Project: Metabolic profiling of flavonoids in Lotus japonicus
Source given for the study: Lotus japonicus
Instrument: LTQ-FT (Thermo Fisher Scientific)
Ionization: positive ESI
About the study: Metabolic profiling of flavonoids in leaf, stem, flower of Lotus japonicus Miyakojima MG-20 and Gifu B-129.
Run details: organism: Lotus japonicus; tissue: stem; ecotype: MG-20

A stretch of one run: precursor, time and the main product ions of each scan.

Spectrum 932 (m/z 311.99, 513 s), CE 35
         M/Z        Abund
=========================
      283.91          999
      245.95          827
      269.83          648
      246.96          480
      247.92          413
      270.85          308
      282.86          295
      203.86          253
      268.84          243
      284.96          190
      205.83          154
      244.99          135
      204.88          129
      249.10          119
      211.00          100
      178.90           97
      211.17           93
      248.88           91
      176.78           81
      202.96           80
      267.86           70
      292.82           67
      209.99           67
      208.87           66
      281.85           65
      244.01           65
      181.94           61
      180.00           61

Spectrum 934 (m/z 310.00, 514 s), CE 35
         M/Z        Abund
=========================
      281.87          999
      245.96          654
      267.83          649
      243.99          359
      179.96          341
      178.97          279
      180.95          259
      203.91          242
      244.99          199
      246.91          171
      201.87          110
      280.86          110
      162.91           96
      290.94           80
      282.85           79
      209.08           72
      266.82           71
      161.89           69
      176.85           65
      234.04           64
      174.84           58
      234.96           58
      268.85           51
      163.87           51
      239.96           47
      208.04           46
      202.92           44

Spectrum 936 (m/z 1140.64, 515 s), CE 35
         M/Z        Abund
=========================
     1081.54          999
     1082.52          698
     1083.50          340
     1121.52          331
     1122.59          288
     1123.55          139
     1084.69           93
     1084.41           74
     1124.68           72
     1010.56           65
     1111.73           45

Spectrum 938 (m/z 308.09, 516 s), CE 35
         M/Z        Abund
=========================
      178.96          999
      161.95          332
      279.91          315
      243.96          259
      232.91          153
      265.84          132
      288.95          116
      129.95           93
      201.83           85
      179.96           82
      289.97           81
      244.90           77
      298.54           70
      245.95           57
      290.95           44

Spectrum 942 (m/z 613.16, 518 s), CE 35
         M/Z        Abund
=========================
      484.08          999
      355.01          778
      450.06          281
      399.18          204
      594.96          156
      595.17          149
      355.96          147
      485.04          147
      449.12          140
      398.22          119
      398.02           96
      397.11           84
      579.30           80
      579.05           80
      466.00           62
      437.05           59
      451.20           54
      448.20           52
      538.04           48
      595.85           46
      438.03           46
      370.13           46
      194.97           42

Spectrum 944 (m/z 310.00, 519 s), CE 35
         M/Z        Abund
=========================
      281.90          999
      246.00          626
      267.87          615
      243.93          330
      179.95          260
      246.95          255
      203.94          223
      180.92          221
      244.99          198
      178.91          192
      280.91          138
      201.88          137
      208.97          123
      282.84          107
      162.95          105
      235.11           98
      268.82           88
      214.04           78
      177.00           76
      161.91           74
      207.78           73
      266.88           69
      234.02           65
      176.80           63
      163.90           60
      202.86           54
      211.02           52
      182.00           51

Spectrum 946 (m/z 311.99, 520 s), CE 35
         M/Z        Abund
=========================
      283.96          999
      245.93          608
      269.83          555
      246.89          383
      282.93          349
      247.89          307
      203.87          288
      270.82          239
      268.83          215
      284.98          136
      210.99          124
      205.90           99
      267.89           95
      176.86           82
      210.05           82
      248.93           80
      244.92           77
      205.68           70
      181.92           68
      178.97           68
      209.04           66
      204.88           64
      292.95           64
      241.95           56
      180.96           54
      264.96           45

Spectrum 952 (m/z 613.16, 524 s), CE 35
         M/Z        Abund
=========================
      484.04          999
      354.95          702
      450.12          264
      399.18          229
      595.03          198
      449.14          184
      398.06          182
      398.27          178
      484.96          174
      579.29          117
      356.01          103
      397.11           66
      368.40           58
      370.08           54
      466.05           49
      596.02           48
      538.01           45
      437.05           45
      367.21           40

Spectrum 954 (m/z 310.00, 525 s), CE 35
         M/Z        Abund
=========================
      281.90          999
      267.87          703
      246.00          679
      179.95          365
      244.00          339
      179.00          295
      180.99          257
      244.98          223
      203.86          202
      246.95          186
      201.90          116
      280.92          116
      282.86          101
      161.87           95
      176.85           93
      162.78           91
      234.00           85
      266.92           80
      209.04           72
      162.99           69
      268.89           68
      207.97           62
      235.00           59
      163.87           56
      290.90           54
      239.85           53
      202.98           48
      210.10           47

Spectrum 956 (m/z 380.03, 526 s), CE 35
         M/Z        Abund
=========================
      311.86          999
      218.93          629
      310.87          371
      309.89          110
      312.85           99
      201.97           88
      363.00           60
      335.87           41

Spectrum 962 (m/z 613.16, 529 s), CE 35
         M/Z        Abund
=========================
      483.99          999
      355.00          736
      450.09          334
      399.10          263
      595.10          214
      449.14          189
      484.98          188
      398.17          178
      356.05          130
      579.28          116
      596.12           86
      397.14           72
      465.97           66
      448.17           59
      437.16           52
      196.01           47
      409.03           46

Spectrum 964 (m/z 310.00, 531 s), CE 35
         M/Z        Abund
=========================
      281.92          999
      245.92          635
      267.83          531
      179.90          356
      243.92          334
      178.91          285
      203.85          246
      180.86          231
      246.95          197
      244.93          187
      201.78          121
      282.88          119
      280.93          105
      162.94          104
      208.86           97
      234.02           96
      176.92           94
      268.81           94
      209.03           88
      202.91           74
      266.81           70
      208.00           67
      163.91           61
      162.03           57
      239.82           56
      291.00           54
      292.04           52
      234.96           51

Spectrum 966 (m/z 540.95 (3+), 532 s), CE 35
         M/Z        Abund
=========================
      736.31          999
      736.76          627
      737.26          222
      491.41          152
      525.48          135
      509.44          133
      737.74          131
      491.14          111
      509.89           89
      497.54           58
      525.85           57
      679.93           52
      497.75           43
      680.17           41

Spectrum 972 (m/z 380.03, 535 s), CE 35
         M/Z        Abund
=========================
      311.90          999
      219.00          549
      310.91          401
      312.90          125
      309.91          116
      202.00           73

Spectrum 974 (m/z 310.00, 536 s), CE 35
         M/Z        Abund
=========================
      281.91          999
      245.95          925
      267.90          661
      179.95          544
      178.96          431
      180.94          411
      243.96          407
      203.87          324
      244.96          310
      246.91          243
      201.88          185
      161.91          160
      280.91          160
      282.92          148
      209.00          127
      233.95          121
      266.84           97
      162.87           97
      208.00           94
      163.91           87
      268.77           86
      202.94           84
      176.94           82
      211.04           80
      234.95           76
      176.74           75
      291.05           68
      232.95           54

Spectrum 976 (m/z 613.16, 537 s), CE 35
         M/Z        Abund
=========================
      484.05          999
      355.00          726
      450.14          334
      399.16          259
      595.02          229
      398.23          187
      449.13          171
      356.07          126
      579.32          112
      485.12           86
      484.85           83
      397.27           77
      397.01           75
      578.97           66
      195.08           47
      596.09           45
      451.17           45
      437.08           44
      194.92           42
      369.26           40

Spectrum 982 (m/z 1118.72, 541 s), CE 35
         M/Z        Abund
=========================
     1101.29          999
     1101.67          924
      949.57          541
     1022.49          412
      943.93          399
      963.85          379
     1018.71          363
     1086.96          304
     1070.00          297
     1020.78          282
      689.94          250
     1019.06          248
      713.06          235
     1058.64          228
     1080.27          220
      605.40          212
      966.88          207
     1018.00          206
      924.96          204
     1081.69          196
     1090.97          195
      809.91          176
     1053.76          165
     1018.36          164
     1098.40          155
     1020.19          154
      822.64          152
     1035.86          133

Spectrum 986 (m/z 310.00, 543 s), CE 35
         M/Z        Abund
=========================
      281.89          999
      246.01          841
      267.82          675
      180.00          468
      180.97          376
      179.00          348
      243.99          277
      203.91          237
      245.03          227
      246.92          164
      176.85          137
      201.95          136
      280.92          129
      161.91          126
      234.03          120
      282.82          109
      163.95          103
      162.92           82
      291.95           78
      210.98           74
      209.05           68
      268.81           67
      210.01           66
      178.59           66
      235.03           65
      266.85           65
      291.07           59
      233.08           58

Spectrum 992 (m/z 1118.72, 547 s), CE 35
         M/Z        Abund
=========================
     1101.40          999
     1101.16          688
      964.58          263
     1021.11          260
      810.22          181
      938.58          179
     1011.04          153
      822.95          146
     1066.77          139
      925.79          135
      978.55          126
      905.69          124
      986.51          123
     1022.58          114
     1067.52          111
     1098.36          110
      854.04          109
     1015.69          105
      906.34          104
      612.64           99
      751.87           97
     1019.92           93
      738.87           89
      484.09           87
      468.03           83
     1080.42           79
      690.82           73
     1019.30           72

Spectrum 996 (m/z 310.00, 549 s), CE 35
         M/Z        Abund
=========================
      281.87          999
      267.91          563
      245.98          527
      179.96          370
      179.03          290
      243.97          283
      246.96          220
      203.91          213
      245.00          205
      180.95          191
      201.92          103
      280.91           95
      282.89           92
      234.02           92
      162.95           89
      176.86           75
      161.95           67
      266.82           66
      268.91           66
      163.94           65
      208.93           62
      208.04           54
      210.01           48
      174.92           44
      290.95           43
      291.85           41

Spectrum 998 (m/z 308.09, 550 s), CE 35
         M/Z        Abund
=========================
      179.01          999
      161.95          279
      243.98          263
      279.88          192
      265.89          150
      233.05          143
      201.91          102
      180.00           87
      244.99           83
      290.00           65
      129.91           61
      208.95           46

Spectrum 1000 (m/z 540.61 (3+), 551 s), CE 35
         M/Z        Abund
=========================
      736.31          999
      736.73          795
      491.08          210
      491.52          135
      509.71           90
      497.61           80
      737.76           75
      491.90           73
      525.85           69
      679.71           63
      680.23           62
      525.36           59
      582.97           45

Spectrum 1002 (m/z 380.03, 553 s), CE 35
         M/Z        Abund
=========================
      311.91          999
      219.02          736
      310.86          372
      312.86          132
      309.94          101
      201.90           84
      337.00           75

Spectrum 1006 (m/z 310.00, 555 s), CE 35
         M/Z        Abund
=========================
      281.91          999
      246.01          641
      267.90          597
      243.99          307
      179.96          293
      203.95          229
      178.91          218
      180.92          195
      245.05          180
      246.96          143
      282.96          130
      280.96          119
      201.88          107
      209.04          107
      176.84           94
      268.85           77
      161.95           76
      266.86           69
      174.86           64
      162.96           61
      233.97           49
      202.94           48
      207.96           47
      163.96           47
      290.87           43

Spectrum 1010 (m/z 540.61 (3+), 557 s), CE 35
         M/Z        Abund
=========================
      736.19          999
      736.81          666
      737.22          350
      491.36          182
      509.69          129
      525.73          111
      525.41           93
      509.37           86
      737.75           71
      481.77           55
      492.09           50
      510.08           47
      526.08           47
      498.10           46
      680.78           40

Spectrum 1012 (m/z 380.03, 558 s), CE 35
         M/Z        Abund
=========================
      311.86          999
      219.00          632
      310.86          389
      309.88          107
      312.83          103
      202.03           69

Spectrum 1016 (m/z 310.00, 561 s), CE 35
         M/Z        Abund
=========================
      281.86          999
      245.99          719
      267.83          697
      244.00          346
      180.00          261
      203.91          258
      245.02          218
      180.98          209
      246.92          205
      178.93          188
      201.90          145
      176.91          130
      280.92          123
      282.99          121
      282.80          112
      209.05          106
      174.88           74
      268.84           70
      161.95           69
      202.96           66
      162.81           65
      266.84           65
      290.96           55
      208.03           53
      207.80           50
      239.71           42
      299.98           42
      233.91           41

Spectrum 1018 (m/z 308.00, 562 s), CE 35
         M/Z        Abund
=========================
      179.00          999
      279.96          434
      161.94          314
      243.96          295
      265.90          269
      201.95          148
      245.04          128
      232.96          127
      129.90           95
      298.41           87
      179.97           85
      280.96           65
      289.95           58
      209.00           57
      174.87           50

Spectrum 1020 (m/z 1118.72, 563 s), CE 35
         M/Z        Abund
=========================
     1101.34          999
     1021.41          252
      947.92          220
      968.58          195
     1100.95          183
      857.93          167
     1083.15          160
      613.18          149
     1073.26          138
      665.13          137
      665.76          130
      909.23          118
     1042.78          112
      947.74          106
      921.61          106
     1020.94          106
     1066.14           96
      942.30           94
     1014.86           93
     1082.12           93
     1100.76           90
     1098.73           89
      976.18           86
      954.85           83
      880.55           79
      984.59           72
     1069.85           72
      967.55           69

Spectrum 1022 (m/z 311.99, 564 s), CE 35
         M/Z        Abund
=========================
      283.86          999
      245.99          681
      269.90          646
      246.95          363
      282.90          360
      247.92          348
      203.91          266
      268.90          250
      270.87          166
      209.92          134
      245.03          129
      205.86          126
      284.93          106
      248.91           87
      176.87           86
      204.92           77
      210.97           74
      294.82           71
      267.91           65
      208.92           61
      293.86           61
      264.95           58
      281.92           56
      181.99           56
      266.89           50
      292.79           46
      241.83           41
      180.98           40
